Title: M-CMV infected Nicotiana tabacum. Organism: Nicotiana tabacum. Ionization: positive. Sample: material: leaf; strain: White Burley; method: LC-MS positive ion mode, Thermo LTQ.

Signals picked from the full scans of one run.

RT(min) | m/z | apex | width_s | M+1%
4.53 | 523.4 | 5.2e4 | 2 | -
4.53 | 220.1 | 5.0e4 | 3 | -
4.53 | 524.4 | 4.8e4 | 2 | 49
4.53 | 393.4 | 2.8e4 | 2 | -
4.53 | 545.5 | 1.9e4 | 2 | -
4.53 | 538.2 | 1.5e4 | 7 | -
4.53 | 547.5 | 1.4e4 | 4 | -
4.54 | 212.1 | 4.3e4 | 2 | -
4.54 | 293.3 | 3.6e4 | 3 | -
4.54 | 724.3 | 2.5e4 | 2 | 59
4.54 | 699.7 | 1.6e4 | 3 | 43
4.54 | 574.4 | 1.6e4 | 5 | -
4.54 | 776.6 | 1.6e4 | 7 | -
4.54 | 836.7 | 1.5e4 | 3 | -
4.54 | 467.3 | 1.4e4 | 5 | -
4.54 | 409.4 | 1.3e4 | 6 | -
4.54 | 880.1 | 1.3e4 | 10 | -
4.55 | 425.4 | 6.1e4 | 2 | 38
4.55 | 230.1 | 5.1e4 | 2 | -
4.55 | 320.1 | 3.8e4 | 2 | -
4.55 | 574.1 | 3.0e4 | 2 | -
4.55 | 408.3 | 2.3e4 | 4 | -
4.55 | 904.1 | 2.0e4 | 4 | -
4.55 | 402.5 | 1.9e4 | 2 | -
4.55 | 252.2 | 1.8e4 | 4 | -
4.55 | 465.3 | 1.6e4 | 2 | -
4.55 | 418.4 | 1.6e4 | 3 | -
4.55 | 875.3 | 1.4e4 | 2 | -
4.55 | 728.5 | 1.3e4 | 4 | -
4.55 | 379.3 | 4.5e4 | 2 | 31
4.55 | 413.5 | 2.5e4 | 6 | -
4.55 | 333.2 | 1.5e4 | 6 | -
4.56 | 332.2 | 3.6e4 | 2 | -
4.56 | 824.5 | 2.7e4 | 2 | -
4.56 | 372.4 | 2.3e4 | 2 | -
4.56 | 522.3 | 2.2e4 | 5 | -
4.56 | 852.6 | 1.5e4 | 3 | -
4.56 | 845.6 | 1.4e4 | 2 | -
4.56 | 854.2 | 1.4e4 | 14 | -
4.56 | 247.2 | 1.3e4 | 2 | -
